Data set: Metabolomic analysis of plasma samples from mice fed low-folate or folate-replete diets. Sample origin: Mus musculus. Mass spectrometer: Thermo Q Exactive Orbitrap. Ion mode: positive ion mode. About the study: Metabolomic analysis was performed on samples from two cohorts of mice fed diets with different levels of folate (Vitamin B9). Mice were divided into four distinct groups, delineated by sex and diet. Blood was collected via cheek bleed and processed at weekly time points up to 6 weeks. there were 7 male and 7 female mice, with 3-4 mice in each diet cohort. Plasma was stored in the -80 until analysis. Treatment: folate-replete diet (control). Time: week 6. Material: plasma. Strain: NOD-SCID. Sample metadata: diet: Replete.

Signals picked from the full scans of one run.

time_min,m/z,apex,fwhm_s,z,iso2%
12.20,807.571,1.8e5,13,-,-
12.22,901.759,3.3e5,13,-,-
12.24,164.920,3.9e5,15,-,-
12.24,308.090,2.3e5,33,-,-
12.24,375.053,2.1e5,6,-,-
12.24,150.027,1.4e5,21,-,-
12.24,126.103,1.3e5,7,-,-
12.26,262.888,3.8e5,16,-,-
12.28,142.938,6.7e5,16,-,-
12.28,212.084,3.7e5,52,-,-
12.28,212.105,2.1e5,12,-,-
12.28,735.568,2.0e5,13,-,-
12.28,215.094,1.7e5,35,-,-
12.28,400.243,1.7e5,79,-,-
12.28,147.076,1.3e5,9,-,-
12.30,137.983,3.2e5,12,-,-
12.30,735.749,3.0e5,12,-,-
12.30,276.195,2.9e5,118,-,-
12.30,370.097,1.5e5,6,-,-
12.30,158.154,1.5e5,17,-,-
12.32,290.072,1.9e5,11,-,-
12.34,176.961,5.2e5,13,-,-
12.34,212.087,4.7e5,24,-,-
12.34,133.028,4.6e5,8,-,-
12.34,212.106,3.3e5,12,-,-
12.34,248.021,3.1e5,7,-,-
12.34,235.913,3.0e5,95,-,-
12.34,813.681,2.5e5,50,1,-
12.34,220.916,2.3e5,12,-,-
12.34,135.107,2.1e5,19,-,-
12.34,165.113,1.8e5,88,-,-
12.36,214.099,3.3e5,35,-,-
12.36,194.085,2.5e5,85,-,-
12.38,144.066,1.7e5,75,-,-
12.40,233.915,3.0e5,64,-,-
12.40,270.156,2.5e5,29,-,-
12.40,252.977,1.7e5,7,-,-
12.40,465.925,1.4e5,8,-,-
12.40,212.109,1.3e5,6,-,-
12.42,210.061,1.0e6,7,-,-
12.42,193.034,4.0e5,7,-,-
12.42,168.069,2.8e5,29,-,-
12.42,213.094,2.5e5,51,-,-
12.42,807.570,2.0e5,15,-,-
12.42,175.024,2.0e5,7,-,-
12.42,212.177,1.6e5,14,-,-
12.42,147.029,1.6e5,6,-,-
12.42,87.399,1.4e5,24,-,-
12.44,155.107,2.1e5,99,-,-
12.44,129.018,1.5e5,7,-,-
12.44,150.027,1.5e5,121,-,-
12.46,312.970,2.0e5,6,-,-
12.46,353.997,1.6e5,6,-,-
12.46,189.113,1.4e5,31,-,-
12.46,212.081,1.2e5,11,-,-
12.48,617.178,2.0e5,76,-,-
12.50,297.056,3.0e5,14,-,-
12.50,853.617,2.7e5,8,-,-
12.50,822.128,2.5e5,15,-,-
12.50,135.107,2.2e5,11,-,-
12.50,274.040,1.8e5,12,-,-
12.50,193.133,1.4e5,7,-,-
12.52,256.030,4.8e5,12,-,-
12.52,230.990,2.4e5,6,-,-
12.52,194.118,2.0e5,97,-,-
12.52,123.055,1.2e5,13,-,-
12.53,104.070,3.5e5,109,-,-
12.53,177.102,3.0e5,32,-,-
12.53,433.331,2.6e5,514,-,-
12.53,135.106,2.3e5,8,-,-
12.53,90.063,2.3e5,124,-,-
12.53,172.116,1.4e5,49,-,-
12.53,402.226,1.2e5,7,-,-
12.55,236.998,4.5e5,22,-,-
12.55,121.966,1.9e5,81,-,-
12.55,147.076,1.5e5,14,-,-
12.55,313.175,1.2e5,76,-,-
12.59,109.101,1.6e5,46,-,-
12.61,70.065,3.9e5,20,-,-
12.61,155.079,3.1e5,16,-,-
12.61,344.184,2.6e5,17,-,-
12.63,83.060,2.8e5,222,-,-
12.63,212.105,2.3e5,12,-,-
12.63,202.180,1.7e5,81,-,-
12.65,674.230,2.5e5,37,-,-
12.65,74.068,2.4e5,105,-,-
12.65,140.108,2.2e5,18,-,-
12.65,122.084,1.9e5,17,-,-
12.67,165.088,3.6e5,36,-,-
12.67,166.097,2.2e5,88,-,-
12.67,103.955,1.8e5,78,-,-
12.67,115.095,1.3e5,7,-,-
12.69,189.135,8.2e5,18,-,-
12.69,248.170,2.4e5,107,-,-
12.69,873.668,2.0e5,9,-,-
12.69,177.061,1.6e5,11,-,-
12.71,138.074,1.2e5,14,-,-
12.71,91.075,9.8e4,9,-,-
12.73,798.781,3.8e5,8,-,-
12.75,910.460,1.6e5,11,-,-
12.77,135.097,2.0e5,12,-,-
12.77,853.554,1.4e5,8,-,-
12.79,95.060,4.8e5,93,-,-
12.79,168.138,1.5e5,50,-,-
12.81,188.139,1.3e5,12,-,-
12.83,803.229,1.9e5,16,-,-
12.83,212.104,1.8e5,16,-,-
12.85,853.493,1.4e5,31,-,-
12.89,372.216,1.6e5,13,-,-
12.89,144.102,1.3e5,13,-,-
12.89,910.392,1.2e5,10,-,-
12.89,192.131,9.6e4,28,-,-
12.91,228.196,2.9e5,125,-,-
12.91,157.083,1.8e5,44,-,-
12.91,302.182,1.6e5,20,-,-
12.91,91.075,1.2e5,46,-,-
12.93,158.154,1.5e5,49,-,-
12.93,405.199,1.3e5,31,-,-
12.93,205.086,1.1e5,35,-,-
12.93,82.014,8.0e4,39,-,-
12.95,135.105,3.5e5,12,-,-
12.95,142.948,2.2e5,42,-,-
12.95,813.681,1.0e5,31,-,-
12.95,853.241,9.8e4,6,-,-
12.97,250.051,4.9e5,38,-,-
12.97,803.289,1.9e5,10,-,-
12.97,130.159,8.6e4,12,-,-
12.99,853.432,2.3e5,14,-,-
12.99,212.106,1.6e5,11,-,-
13.01,135.143,1.2e5,28,-,-
13.01,158.117,9.6e4,64,-,-
13.01,111.055,8.4e4,36,-,-
13.01,203.007,8.0e4,28,-,-
13.03,910.328,1.2e5,15,-,-
13.03,822.279,9.8e4,15,-,-
13.03,142.086,7.7e4,8,-,-
13.05,391.960,1.0e5,30,-,-
13.07,189.148,8.2e4,24,-,-
13.09,123.040,2.9e5,76,-,-
13.09,164.930,1.8e5,34,-,-
13.09,144.927,1.3e5,39,-,-
13.09,135.108,9.4e4,11,-,-
13.09,312.177,8.8e4,13,-,-
13.11,115.095,1.5e5,52,-,-
13.11,396.915,1.3e5,29,-,-
13.11,835.601,1.1e5,32,-,-
13.11,304.899,8.6e4,29,-,-
13.13,126.055,7.8e4,57,-,-
13.19,164.067,1.0e5,44,-,-
13.25,128.953,5.0e5,41,-,-
13.25,220.925,1.7e5,48,-,-
13.27,135.106,1.7e5,15,-,-
13.27,975.279,9.2e4,8,-,-
13.35,208.154,8.4e4,21,-,-
13.35,434.334,7.7e4,80,-,-
13.39,330.073,9.0e4,10,-,-
13.43,308.091,3.2e5,13,-,-
13.43,311.095,1.2e5,10,-,-
13.43,929.102,1.0e5,6,-,-
13.43,975.280,8.3e4,6,-,-
13.47,147.105,1.4e5,13,-,-
13.47,130.080,1.2e5,16,-,-
13.49,246.181,1.3e5,18,-,-
13.49,853.556,1.3e5,11,-,-
13.49,130.091,1.2e5,7,-,-
13.49,207.051,1.2e5,30,-,-
13.51,112.076,1.0e5,24,-,-
13.53,147.106,2.3e5,14,-,-
13.53,358.200,2.2e5,29,-,-
13.53,130.081,2.0e5,21,-,-
13.53,147.160,1.1e5,24,-,-
13.53,251.135,9.4e4,29,-,-
13.53,226.086,8.5e4,27,-,-
13.55,359.164,2.3e5,24,-,-
13.55,979.586,1.5e5,10,-,-
13.55,101.107,1.3e5,17,-,-
13.55,413.164,1.1e5,18,-,-
13.55,185.069,8.0e4,25,-,-
13.57,129.102,1.1e6,22,1,-
13.62,147.119,2.3e5,19,-,-
13.62,331.165,9.9e4,18,-,-
13.62,131.083,9.6e4,25,-,-
13.64,147.107,2.4e5,18,-,-
13.64,315.187,2.3e5,19,-,-
13.64,137.116,1.2e5,21,-,-
13.64,147.065,1.1e5,22,-,-
13.66,154.124,1.9e5,19,-,-
13.68,148.110,2.5e5,21,-,-
13.68,177.109,2.0e5,27,-,-
13.68,337.169,1.6e5,19,-,-
13.68,191.103,1.2e5,21,-,-
13.68,147.121,8.6e4,16,-,-
13.70,147.118,1.9e5,21,-,-
13.70,85.084,1.5e5,22,-,-
13.70,199.091,1.5e5,27,-,-
13.70,136.100,1.3e5,21,-,-
13.72,90.094,2.0e5,22,-,-
13.74,192.080,8.9e4,29,-,-
13.76,210.108,1.5e5,28,-,-
13.76,402.164,7.8e4,23,-,-
13.78,363.046,9.5e4,34,-,-
13.80,231.069,1.4e5,25,-,-
13.84,111.055,7.7e4,23,-,-
13.86,209.075,1.2e5,40,-,-
13.88,853.430,5.6e5,5,-,-
13.90,853.620,3.9e5,6,-,-
13.90,918.328,1.8e5,13,-,-
13.90,249.185,8.1e4,22,-,-
13.92,853.493,6.1e5,7,-,-
13.92,910.327,4.0e5,18,-,-
13.92,803.229,2.5e5,7,-,-
13.92,915.657,2.1e5,14,-,-
13.92,918.529,1.7e5,10,-,-
13.92,447.346,7.9e4,10,-,-
13.94,803.289,3.4e5,6,-,-
13.94,983.638,2.0e5,10,-,-
13.94,758.659,1.3e5,10,-,-
13.94,194.085,8.4e4,17,-,-
13.96,910.260,5.1e5,14,-,-
13.96,853.680,4.8e5,5,-,-
13.96,975.207,3.6e5,11,-,-
13.96,915.590,1.7e5,23,-,-
13.96,915.724,1.1e5,12,-,-
13.96,74.060,9.0e4,66,-,-
13.96,164.930,8.2e4,18,-,-
13.98,910.193,5.6e5,14,-,-
13.98,910.393,4.6e5,16,-,-
13.98,980.919,2.1e5,8,-,-
13.98,758.773,1.4e5,8,-,-
13.98,812.613,1.2e5,25,-,-
13.98,980.773,1.1e5,16,-,-
13.98,220.925,7.8e4,19,-,-
14.00,803.407,2.4e5,25,-,-
14.00,910.662,2.3e5,14,-,-
14.00,803.172,2.2e5,17,-,-
14.00,858.553,2.2e5,10,-,-
14.00,915.856,1.8e5,13,-,-
14.00,858.428,1.5e5,11,-,-
14.00,794.925,9.9e4,12,-,-
14.00,915.325,8.6e4,11,-,-
14.02,853.369,3.7e5,11,-,-
14.02,910.594,3.7e5,8,-,-
14.02,872.561,1.2e5,10,-,-
14.02,172.153,7.7e4,77,-,-
14.04,975.350,4.2e5,17,-,-
14.04,853.305,3.3e5,14,-,-
14.04,803.466,3.2e5,14,-,-
14.04,803.348,3.1e5,17,-,-
14.04,974.992,2.8e5,14,-,-
14.04,803.110,2.0e5,10,-,-
14.04,860.932,2.0e5,8,-,-
14.04,853.744,1.8e5,20,-,-
14.06,853.556,4.5e5,17,-,-
14.06,975.421,3.1e5,22,-,-
14.06,909.993,1.7e5,16,-,-
14.06,861.186,1.5e5,12,-,-
14.06,918.127,1.4e5,19,-,-
14.06,214.099,9.8e4,27,-,-
14.08,175.110,5.7e5,13,-,-
14.08,910.129,3.9e5,14,3,-
14.08,910.529,3.0e5,12,-,-
14.08,981.057,1.9e5,11,-,-
14.10,175.111,6.3e5,20,-,-
14.10,975.136,4.4e5,6,-,-
14.10,803.524,4.3e5,16,-,-
14.10,853.243,3.1e5,20,-,-
14.10,858.366,3.0e5,8,-,-
14.10,175.182,2.7e5,14,-,-
14.10,175.129,2.3e5,19,-,-
14.10,983.921,1.7e5,11,-,-
14.10,185.135,9.9e4,13,-,-
14.12,975.278,3.9e5,13,-,-
14.12,853.681,3.1e5,6,-,-
14.12,179.090,3.0e5,19,-,-
14.12,853.807,2.4e5,12,-,-
14.12,235.057,1.9e5,19,-,-
14.12,238.115,1.9e5,20,-,-
14.12,918.263,1.5e5,14,-,-
14.12,931.294,1.4e5,19,-,-
14.12,915.458,1.4e5,6,-,-
14.12,858.619,1.2e5,8,-,-
14.12,415.176,1.1e5,7,-,-
14.12,208.154,8.3e4,35,-,-
14.14,219.083,9.3e5,20,1,-
14.14,116.071,6.3e5,20,-,-
14.14,386.206,6.0e5,19,1,-
14.14,910.060,2.9e5,22,-,-
14.14,184.130,2.6e5,19,-,-
14.14,349.230,2.5e5,11,-,-
14.14,167.104,2.4e5,19,-,-
14.14,157.108,2.2e5,20,-,-
14.14,253.096,1.2e5,25,-,-
14.16,184.124,9.0e5,20,-,-
14.16,371.212,5.1e5,12,-,-
14.16,70.065,3.6e5,22,-,-
14.16,213.075,2.4e5,17,-,-
14.16,858.553,2.1e5,4,-,-
14.16,381.220,2.0e5,11,-,-
14.16,138.105,1.9e5,19,-,-
14.16,229.091,1.7e5,18,-,-
14.16,393.194,1.5e5,17,-,-
14.18,175.125,5.3e5,12,-,-
14.18,175.058,3.1e5,19,-,-
14.18,975.493,2.6e5,19,-,-
14.18,931.094,1.9e5,25,-,-
14.18,980.920,1.2e5,8,-,-
14.18,180.074,1.2e5,19,-,-
14.18,408.188,9.8e4,16,-,-
14.18,403.202,7.6e4,5,-,-
14.20,858.492,1.8e5,12,-,-
14.20,983.708,1.6e5,7,-,-
14.20,175.131,1.3e5,25,-,-
14.20,396.214,1.2e5,18,-,-
14.20,259.075,1.1e5,20,-,-
14.20,931.495,1.0e5,8,-,-
14.22,207.109,3.8e5,20,-,-
14.22,875.507,1.7e5,12,-,-
14.22,237.081,9.6e4,20,-,-
14.22,122.084,8.3e4,11,-,-
14.24,918.327,1.5e5,11,-,-
14.26,975.564,1.8e5,29,-,-
14.26,115.075,7.7e4,61,-,-
14.26,103.955,7.6e4,8,-,-
14.28,135.096,1.9e5,47,-,-
14.28,858.426,1.1e5,12,-,-
14.30,133.086,8.4e4,17,-,-
14.30,930.894,7.7e4,16,-,-
14.32,803.578,8.6e4,8,-,-
14.32,175.090,7.7e4,65,-,-
14.34,844.846,7.8e4,21,-,-
14.36,853.243,1.1e5,12,-,-
14.36,803.171,1.1e5,13,-,-
14.38,803.467,1.8e5,7,-,-
14.38,845.046,1.3e5,10,-,-
14.44,845.446,8.6e4,13,-,-
14.44,849.339,7.9e4,12,2,-
14.48,769.271,8.8e4,6,-,-
14.50,889.820,8.3e4,11,-,-
14.52,750.196,9.5e4,12,-,-
14.54,845.047,9.9e4,13,-,-
14.56,189.135,3.7e5,19,-,-
14.58,659.376,1.4e5,12,-,-
14.62,136.076,9.0e4,122,-,-
14.62,768.937,8.2e4,10,-,-
14.62,769.104,7.8e4,12,-,-
14.66,853.305,1.4e5,15,-,-
14.68,845.448,9.2e4,8,-,-
14.68,844.847,8.7e4,8,-,-
14.70,617.178,2.4e5,33,-,-
14.70,164.067,1.1e5,208,-,-
14.70,212.106,9.0e4,11,-,-
14.76,616.175,5.5e5,40,-,-
14.76,803.646,1.3e5,18,-,-
14.78,975.273,1.7e5,7,-,-
14.78,142.948,1.1e5,207,-,-
14.78,845.249,8.5e4,11,-,-
14.82,803.289,1.0e5,7,-,-
14.84,151.112,8.0e4,25,-,-
14.84,166.144,7.6e4,18,-,-
14.86,853.496,9.8e4,10,-,-
14.88,251.047,8.4e4,38,-,-
14.90,135.107,1.8e5,50,-,-
14.94,290.087,1.7e5,113,-,-
14.98,839.442,1.6e5,29,-,-
15.00,138.055,2.7e5,197,-,-
15.00,979.206,8.6e4,10,-,-
15.00,135.061,8.6e4,18,-,-
15.03,839.643,1.2e5,24,-,-
15.05,212.103,9.1e4,13,-,-
15.07,673.229,4.6e5,149,-,-
15.07,135.097,1.7e5,13,-,-
15.07,212.105,1.2e5,23,-,-
15.07,220.925,1.1e5,177,-,-
15.17,674.231,1.4e5,100,-,-
15.17,839.240,1.1e5,18,-,-
15.17,141.051,9.1e4,76,-,-
15.21,192.131,7.9e4,88,-,-
15.23,135.096,2.1e5,41,-,-
15.23,212.084,1.4e5,51,-,-
15.23,116.115,8.6e4,55,-,-
15.23,151.112,7.8e4,16,-,-
15.25,396.915,1.6e5,160,-,-
15.27,318.938,9.5e4,58,-,-
15.33,931.743,1.0e5,11,-,-
15.35,135.107,1.8e5,39,-,-
15.35,97.991,1.1e5,283,-,-
15.37,144.982,9.1e5,104,-,-
15.39,853.369,8.1e4,12,-,-
15.41,171.138,8.3e4,100,-,-
15.47,135.096,2.2e5,28,-,-
15.47,212.103,1.4e5,21,-,-
15.47,391.960,1.1e5,155,-,-
15.47,163.075,8.8e4,5,-,-
15.51,782.566,8.1e4,10,-,-
15.53,212.085,1.8e5,36,-,-
15.53,135.108,8.7e4,15,-,-
15.61,144.982,1.0e6,15,-,-
15.65,810.598,9.7e4,8,-,-
15.67,212.105,1.7e5,42,-,-
15.69,384.220,8.9e4,81,-,-
